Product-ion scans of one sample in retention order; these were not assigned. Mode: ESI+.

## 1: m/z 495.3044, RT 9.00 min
++++, >70%: m/z 495.3048
++, 10-30%: m/z 361.8536, 344.8516, 226.9522, 184.0756, 158.9874
+, <10%: m/z 493.3207, 493.2456, 492.4724, 427.2828, 386.0034, 384.8430, 382.8311, 370.8778, 352.8621, 335.2220, 333.9115, 328.9117, 322.2146, 315.0034, 249.1667, 242.2506, 240.9266, 240.1488, 224.9100, 220.9371, 209.8216, 180.9915, 158.9648

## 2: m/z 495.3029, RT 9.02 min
++++, >70%: m/z 495.3024
+++, 30-70%: m/z 463.7630, 449.3476, 390.2340, 355.2625, 322.3504, 301.1364, 197.0829, 158.9695
++, 10-30%: m/z 493.3030, 404.4116, 394.3730, 373.2579, 363.3240, 358.1606, 357.2760, 332.8795, 330.8998, 301.1744, 277.1811, 263.2004, 239.1260, 226.9501, 221.1236, 220.9371, 202.9202, 90.9772
+, <10%: m/z 357.8292

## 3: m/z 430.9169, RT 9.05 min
++++, >70%: m/z 158.9615
+++, 30-70%: m/z 412.3102, 338.2166, 300.8843, 279.1560, 227.9586, 160.9646
++, 10-30%: m/z 407.0855, 391.2765, 368.3945, 331.2040, 322.9438, 322.8759, 322.3861, 321.2329, 300.9983, 226.9454, 208.9462, 197.0885, 161.0252, 159.9210, 159.8002, 131.0246, 109.1028, 92.9794, 90.9753

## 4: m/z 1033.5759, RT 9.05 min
++++, >70%: m/z 643.2974, 413.2691
+++, 30-70%: m/z 644.3035, 414.2755
+, <10%: m/z 986.4466, 939.5681, 938.9216, 924.7845, 901.6782, 830.5417, 765.0723, 661.3450, 661.3053, 647.6440, 645.3102, 644.3611, 642.8515, 611.5432, 608.8934, 590.3217, 567.4771, 492.3267, 430.9231, 417.3853, 415.3669, 415.2784, 415.2087, 412.1364, 411.4903, 411.2521, 409.4299, 409.3347, 409.0313, 389.8016, 367.1389, 363.0927

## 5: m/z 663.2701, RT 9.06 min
++++, >70%: m/z 621.3184
+++, 30-70%: m/z 663.2723, 660.2514, 644.3002, 622.3165, 566.2585, 226.9501
++, 10-30%: m/z 661.4451, 661.2997, 661.2478, 659.4297, 659.4162, 643.7500, 643.2966, 624.3069, 623.3085, 579.8274, 565.2606, 565.2468, 562.2740, 531.1412, 510.2026, 509.1950, 495.8524, 478.9198, 465.8440, 454.2971, 409.1762, 336.1811, 335.1836, 323.1942, 293.9172, 253.1914, 215.1421, 213.1732, 184.0783

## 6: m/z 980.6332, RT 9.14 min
++++, >70%: m/z 643.2947
+++, 30-70%: m/z 644.3058, 360.3276
++, 10-30%: m/z 913.1346, 911.5056, 870.6177, 848.5466, 832.5734, 810.7304, 806.5876, 797.5414, 796.5211, 792.7375, 781.5691, 780.5518, 741.6443, 726.6053, 717.6739, 645.2985, 644.2197, 628.2166, 568.8955, 531.4073, 441.1880, 414.2766, 408.1141, 226.9518
+, <10%: m/z 954.1369, 886.7346, 868.6719, 849.6116, 740.5770, 721.5005, 647.9986, 413.2645, 227.9707

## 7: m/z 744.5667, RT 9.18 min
++++, >70%: m/z 184.0747
+++, 30-70%: m/z 603.5407
++, 10-30%: m/z 703.4720
+, <10%: m/z 742.6473, 742.5781, 606.5825, 605.5488, 604.6724, 604.5420, 602.5213, 601.5282, 537.1068, 463.2567, 404.9160, 386.2568, 340.9672, 336.9318, 268.2695, 226.9554, 186.0058, 185.0810, 164.0101, 145.9996, 119.0876, 109.1111

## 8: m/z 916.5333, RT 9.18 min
++++, >70%: m/z 780.5615
+++, 30-70%: m/z 781.5594
++, 10-30%: m/z 878.5869, 848.5370, 844.6590, 816.7084, 788.8312, 787.5126, 784.5920, 783.5801, 782.5543, 781.6259, 780.7415, 780.6848, 780.4523, 779.4796, 760.8340, 760.7901, 749.1807, 740.5445, 722.4918, 721.5085, 715.5375, 628.5558, 598.4869, 588.5242, 534.8860, 528.2510, 524.6153, 523.6025, 506.8725, 438.5083, 371.1538, 336.9331, 317.1794, 299.1779

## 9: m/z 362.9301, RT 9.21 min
++++, >70%: m/z 226.9522, 158.9653
+++, 30-70%: m/z 361.3578, 361.1952, 361.1573, 341.2319, 300.8878, 297.2498, 268.3005, 265.1445, 263.2553, 261.1027, 240.0625, 184.0729, 157.9089, 53.0724
++, 10-30%: m/z 307.1896

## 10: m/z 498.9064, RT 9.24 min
++++, >70%: m/z 158.9651
+++, 30-70%: m/z 226.9569
++, 10-30%: m/z 496.5617, 481.3488, 440.2897, 431.8531, 362.2247, 343.1721, 323.8600, 322.8615, 276.8929, 257.0792, 255.1268, 253.0204, 187.0251, 173.0901, 159.9688, 158.9886
+, <10%: m/z 345.8132, 159.9134, 159.1618, 159.0087, 158.8581

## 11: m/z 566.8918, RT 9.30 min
++++, >70%: m/z 226.9542
++, 10-30%: m/z 566.8941, 565.3646, 564.3802, 548.8069, 527.2452, 386.8368, 364.9304, 322.8723, 298.9542, 249.1604, 222.9176, 193.0857, 191.1024, 164.1491, 158.9642
+, <10%: m/z 564.5935, 564.5604, 535.0885, 415.2209, 390.8573, 337.1999, 284.3003, 230.7738, 228.9604, 193.1078, 159.8404

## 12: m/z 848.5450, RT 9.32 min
++++, >70%: m/z 781.5641, 780.5594, 184.0750
+++, 30-70%: m/z 721.4894, 185.0757
++, 10-30%: m/z 846.6350, 844.6475, 821.6470, 812.6412, 789.5903, 784.4494, 782.5664, 766.7357, 747.5366, 747.4767, 729.4728, 722.4932, 714.5317, 703.2558, 688.7646, 682.8908, 662.8301, 619.3143, 600.8953, 598.5170, 565.1990, 538.4268, 434.9005, 430.9231, 347.1135, 303.3022, 300.9085, 294.9519, 232.9072, 186.0846, 146.9855

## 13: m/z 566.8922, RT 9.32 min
++++, >70%: m/z 226.9524
+++, 30-70%: m/z 158.9668
++, 10-30%: m/z 532.3610, 463.2274, 434.8942, 422.8146, 370.9046, 294.9519, 277.1413, 227.9598, 225.9349, 225.0831, 197.0829, 184.0728, 147.0700, 129.0569, 105.1113
+, <10%: m/z 490.8264, 447.5228, 390.8908, 319.2492, 300.8878, 236.1378, 229.9703, 162.9376

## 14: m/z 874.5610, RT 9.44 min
++++, >70%: m/z 807.5855, 806.5726, 184.0744
+++, 30-70%: m/z 872.6586, 810.5964, 808.5657, 623.5413
++, 10-30%: m/z 870.6324, 827.4647, 821.5272, 814.5861, 812.6072, 811.5997, 809.5897, 807.6959, 788.4902, 784.7449, 757.2809, 748.5043, 747.5529, 747.4955, 746.4650, 742.6147, 697.5504, 693.4944, 692.5828, 628.5308, 624.8540, 624.5107, 495.2986, 453.5297, 430.9066, 283.2644, 270.9770, 226.9591, 85.1068

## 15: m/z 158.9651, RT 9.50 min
++++, >70%: m/z 146.0835
+++, 30-70%: m/z 144.0996, 144.0757, 131.0610, 117.0591, 115.0587

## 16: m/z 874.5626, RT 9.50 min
++++, >70%: m/z 807.5820, 806.5754
+++, 30-70%: m/z 808.5712, 184.0717
++, 10-30%: m/z 874.5521, 872.6462, 872.5684, 871.6505, 870.6646, 835.5794, 813.5719, 811.3198, 810.5977, 810.5830, 804.5500, 791.5781, 780.5670, 752.1525, 747.4839, 740.5609, 736.3315, 687.5668, 671.5847, 601.8031, 534.8583, 472.9326, 466.8712, 453.5234, 449.2422, 396.3674, 377.1553, 362.9283, 261.1316, 226.9561, 172.1122, 158.9585

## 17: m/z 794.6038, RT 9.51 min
++++, >70%: m/z 184.0746
++, 10-30%: m/z 792.6078, 780.5606, 735.5490, 441.3050, 243.1435, 226.9560, 164.0114, 146.9843
+, <10%: m/z 791.6093, 791.5675, 787.5740, 757.1276, 753.5723, 735.5173, 735.4988, 733.5270, 731.4861, 655.5883, 653.5274, 650.4783, 623.5005, 612.5249, 606.5585, 596.4349, 522.5729, 459.2311, 415.8538, 395.3442, 375.2330, 314.3149, 208.0065, 195.0013, 162.9605, 158.9660, 124.9993

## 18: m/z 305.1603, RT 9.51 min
++++, >70%: m/z 305.1612
+++, 30-70%: m/z 293.1773, 290.1804, 289.1632, 275.1537, 92.0586
++, 10-30%: m/z 212.2348

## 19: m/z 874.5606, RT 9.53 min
++++, >70%: m/z 806.5712
+++, 30-70%: m/z 807.5744
++, 10-30%: m/z 812.3916, 810.6511, 810.5981, 809.6110, 808.5746, 805.6009, 748.5065, 747.5097, 745.4702, 740.5391, 731.7591, 725.5756, 716.7358, 707.4208, 701.8315, 697.5201, 686.7969, 623.5142, 584.7836, 540.8928, 472.9130, 470.9653, 453.5339, 449.1916, 430.9066, 420.8975, 414.2928, 404.9280, 395.3493, 395.0293, 362.9433, 309.1741, 184.0737, 170.0869

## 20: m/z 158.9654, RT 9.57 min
++++, >70%: m/z 146.0821
+++, 30-70%: m/z 156.0810, 145.0746, 131.0619

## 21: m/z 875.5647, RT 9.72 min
++++, >70%: m/z 806.5741, 226.9570
+++, 30-70%: m/z 810.5958, 807.5643, 742.5656
++, 10-30%: m/z 843.5951, 816.6401, 811.6028, 809.1218, 806.6555, 794.6439, 788.5517, 781.5480, 779.5407, 748.5762, 748.4921, 747.6725, 744.5033, 700.7405, 697.7776, 671.8065, 648.8246, 620.8259, 589.8624, 556.8271, 548.8255, 534.5731, 534.5237, 470.9265, 453.8773, 426.9456, 381.9710, 370.1346, 282.1567, 184.0735, 146.9853

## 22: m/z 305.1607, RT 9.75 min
++++, >70%: m/z 305.1619, 212.2426
+++, 30-70%: m/z 167.0894, 123.9402, 91.0550

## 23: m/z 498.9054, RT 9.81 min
++++, >70%: m/z 158.9657
+++, 30-70%: m/z 226.9528
++, 10-30%: m/z 497.3204, 337.1706, 230.9258, 227.9617, 218.9184, 173.0796, 90.9779
+, <10%: m/z 479.5297, 462.2856, 436.3605, 435.3508, 391.8239, 391.4734, 390.8554, 379.1833, 362.8538, 340.8790, 336.1992, 335.1491, 322.8902, 322.8580, 267.1217, 237.1175, 217.1317, 172.1174, 160.8939, 156.9824, 151.9662, 146.9783

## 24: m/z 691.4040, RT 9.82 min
++++, >70%: m/z 691.4045
+++, 30-70%: m/z 200.9474, 184.0799
++, 10-30%: m/z 689.7939, 689.3811, 687.2455, 549.5297, 542.8553, 538.8471, 535.8484, 534.8445, 524.3291, 509.8476, 489.1875, 488.8531, 480.8250, 468.8557, 466.5444, 458.8516, 442.8952, 423.1993, 421.9171, 389.8645, 377.9016, 354.8912, 352.9013, 336.9441, 286.9171, 284.9315, 283.1237, 268.9823, 265.9666, 260.9515, 226.9564, 216.9277, 158.9685

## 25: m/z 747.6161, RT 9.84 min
++++, >70%: m/z 184.0755
++, 10-30%: m/z 185.0763
+, <10%: m/z 747.6203, 745.5920, 745.4986, 744.5977, 707.4943, 706.4844, 705.4832, 609.5377, 605.5616, 587.5687, 392.2928, 270.9820, 226.9557, 186.0797, 164.0102, 145.9955

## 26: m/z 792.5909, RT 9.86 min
++++, >70%: m/z 184.0760
+++, 30-70%: m/z 792.5948, 722.5589, 605.5570
++, 10-30%: m/z 790.5701, 745.5597, 735.5361, 734.5284, 733.5220, 724.5729, 723.5578, 651.5341, 607.5563, 362.9372, 195.0042, 185.0756
+, <10%: m/z 789.5971, 788.6205, 781.5591, 780.5612, 767.5846, 732.5076, 731.4953, 668.5400, 604.5843, 590.5005, 573.4140, 437.2048, 336.9285, 321.2900, 315.0069, 270.9770, 245.9757, 233.2231, 226.9545, 146.9821

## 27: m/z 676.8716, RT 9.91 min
++++, >70%: m/z 200.9550
+++, 30-70%: m/z 184.0771
++, 10-30%: m/z 674.9878, 655.8240, 653.1306, 619.3441, 589.3839, 577.4003, 563.5631, 548.8395, 539.2445, 525.3869, 477.0575, 472.9248, 467.5535, 466.5361, 464.7879, 373.2541, 362.9485, 336.9307, 333.9588, 315.2824, 313.2698, 270.9826, 270.7510, 226.9471, 197.9752, 193.0802, 185.0706, 177.1326, 158.9676, 135.0094, 134.0282, 125.0037, 104.1057
+, <10%: m/z 265.9630

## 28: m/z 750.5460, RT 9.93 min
++++, >70%: m/z 184.0753
+++, 30-70%: m/z 361.2808, 185.0815, 164.0085
++, 10-30%: m/z 750.5429, 748.5228, 747.6222, 747.5093, 746.5142, 733.5367, 708.5099, 707.5015, 706.5013, 705.4849, 611.5443, 609.5214, 534.8307, 519.4960, 392.3011, 391.2923, 388.2853, 387.2949, 359.2637, 289.2845, 186.0812, 184.1198, 166.0696, 155.1847, 149.1384, 136.1214, 135.1165
+, <10%: m/z 587.5601, 390.3205, 387.2675, 203.1868, 123.1195

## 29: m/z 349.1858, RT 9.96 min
++++, >70%: m/z 349.1850
++, 10-30%: m/z 263.1972, 216.0450, 210.9995, 184.0756, 125.0082

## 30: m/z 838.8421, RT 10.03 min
++++, >70%: m/z 768.5908, 430.9175
+++, 30-70%: m/z 836.6655, 770.5893, 767.5663, 709.5113, 708.4964, 362.9339, 226.9535
++, 10-30%: m/z 836.6128, 835.5319, 777.5583, 775.5712, 772.5199, 769.7089, 742.5660, 737.5363, 707.4772, 632.5938, 548.8442, 523.7824, 507.9619, 498.9106, 496.7924, 429.1732, 389.2910, 343.1500, 341.2944, 337.1779, 323.1298, 305.1802, 270.9803, 207.9999, 184.0768, 150.1268, 135.0069

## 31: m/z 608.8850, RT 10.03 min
++++, >70%: m/z 200.9546
++, 10-30%: m/z 607.3278, 606.9050, 606.4159, 605.4214, 556.8412, 472.8936, 460.7976, 425.4213, 405.9740, 402.8402, 399.8778, 270.9806, 265.9748, 243.9448, 226.9540, 221.1147, 158.9710, 135.0045
+, <10%: m/z 605.4850, 557.7621, 510.5488, 497.2849, 488.8575, 455.2648, 451.1424, 420.8444, 362.9296, 342.0448, 336.9418, 323.0154, 284.3003, 283.2711, 249.1384, 231.1004, 195.0959

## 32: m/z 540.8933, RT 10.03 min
++++, >70%: m/z 200.9549
+++, 30-70%: m/z 539.3046, 538.6149, 538.5469, 537.6201, 537.5799, 521.5802, 497.3189, 417.2673, 408.8260, 393.3105, 383.8364, 378.9221, 347.2469, 279.1261, 270.3124, 226.9501, 201.9489, 158.9685, 134.9984, 130.9904
++, 10-30%: m/z 468.8514, 424.2399, 326.2066, 267.9746, 265.2838, 239.1321, 181.0772, 155.1004, 129.9843
+, <10%: m/z 355.0637

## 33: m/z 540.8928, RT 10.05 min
++++, >70%: m/z 200.9540
++, 10-30%: m/z 539.2676, 538.6131, 538.3529, 537.6226, 537.5875, 504.8269, 497.2893, 472.3354, 471.3455, 437.4171, 380.3512, 343.2310, 339.1579, 336.9331, 334.2098, 283.2845, 282.3340, 270.9842, 265.9714, 226.9561, 217.1053, 184.0729, 158.9670, 140.1398, 135.0056, 132.1020, 130.9927, 129.9855
+, <10%: m/z 534.7755, 493.4224, 271.0655, 202.9570, 201.8952

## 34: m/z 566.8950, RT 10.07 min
++++, >70%: m/z 226.9528
+++, 30-70%: m/z 158.9660
++, 10-30%: m/z 531.3339, 107.0895
+, <10%: m/z 565.3456, 565.2983, 564.7827, 564.6455, 564.3666, 517.4568, 510.5578, 499.3907, 467.5337, 465.2428, 448.3357, 392.8528, 362.9334, 357.1594, 311.3019, 310.3156, 294.9421, 284.3037, 283.3112, 282.2805, 265.9715, 259.1287, 244.9686, 233.7858, 228.9562, 227.9617, 224.0631, 165.0913, 159.9663, 137.0542, 132.9888, 90.9772

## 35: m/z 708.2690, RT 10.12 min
++++, >70%: m/z 184.0756
+++, 30-70%: m/z 670.2535, 669.2493, 668.2504, 667.2347
++, 10-30%: m/z 705.5361, 686.5309, 667.3519, 665.1327, 642.8464, 622.4584, 611.1741, 553.3386, 534.4488, 526.8568, 526.8248, 502.8658, 480.5326, 432.8629, 398.3272, 386.3085, 380.9681, 369.2010, 367.9019, 359.1933, 342.3210, 341.3008, 332.8904, 310.9228, 301.2193, 297.9880, 279.0829, 242.9543, 226.9559, 201.9603, 185.0841

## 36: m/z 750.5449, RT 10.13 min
++++, >70%: m/z 184.0741
+++, 30-70%: m/z 605.5524
++, 10-30%: m/z 750.5360, 748.5090, 747.6213, 747.5162, 746.5846, 708.5272, 707.5139, 705.5013, 606.5558, 392.2971, 361.2762, 336.9331, 185.0738, 164.0102, 145.9979
+, <10%: m/z 711.3953, 710.3779, 709.5149, 667.2444, 613.5430, 505.0327, 412.2577, 387.3032, 363.2899, 359.2566, 354.9287, 289.3088, 226.9522, 203.1868, 197.9752, 187.0795, 186.0058, 169.0994, 126.0048

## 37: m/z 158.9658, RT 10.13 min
++++, >70%: m/z 146.0857
+++, 30-70%: m/z 145.0772, 144.0853, 119.0811, 115.0480

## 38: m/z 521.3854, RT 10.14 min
++++, >70%: m/z 518.8430, 488.8443, 488.4307, 478.2014, 390.8475, 232.9193, 134.9976, 128.1181, 109.1007
+++, 30-70%: m/z 519.3550, 519.2738, 518.3762, 506.3171, 502.8033, 461.3575, 452.2506, 452.0009, 413.1269, 411.9223, 386.1912, 385.1867, 377.2635, 356.2948, 355.2912, 349.2562, 291.1634, 276.9326, 270.3091, 197.9696, 158.9585, 155.1451, 140.9680, 127.1119

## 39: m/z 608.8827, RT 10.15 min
++++, >70%: m/z 200.9561
+++, 30-70%: m/z 336.9339, 282.3017, 226.9491
++, 10-30%: m/z 606.4502, 572.8613, 518.8702, 477.4401, 434.9108, 404.9400, 404.9040, 401.2002, 366.9101, 348.8844, 331.2076, 327.3399, 265.9635, 259.9623, 252.1284, 251.0835, 243.9448, 217.9536, 206.1164, 201.9518, 197.0773, 177.1618, 177.0929, 158.9659, 141.0578, 135.0022, 129.9923, 123.0400
+, <10%: m/z 413.2806, 378.9082, 287.3386, 53.9839

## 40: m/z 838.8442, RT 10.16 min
++++, >70%: m/z 362.9308
+++, 30-70%: m/z 769.5951, 768.5904, 766.5800, 430.9217, 226.9531
++, 10-30%: m/z 834.6119, 773.5272, 771.5243, 767.5877, 747.4984, 724.7449, 654.5571, 639.8526, 629.5840, 612.8679, 567.9133, 566.8889, 562.5525, 556.5267, 518.3717, 498.9117, 474.4009, 462.8805, 434.8651, 434.2221, 432.9250, 431.9299, 431.2330, 404.9240, 397.1960, 372.2665, 302.1457, 294.9405, 271.2326, 158.9660

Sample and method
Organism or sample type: Homo sapiens
Instrument: maXis
Preparation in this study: Sputum extracted sequentially with ethyl acetate then methanol, dried and redissolved in methanol. Bruker maXis qTOF, water/acetonitrile gradient with 0.1% formic acid, 840 s run, positive ion data-dependent MS/MS.
This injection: clinical group: cystic fibrosis; material: sputum; method: Bruker maXis qTOF, positive mode, LC-MS/MS; extract: ethyl acetate then methanol
Study: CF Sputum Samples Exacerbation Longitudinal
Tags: cystic fibrosis, sputum
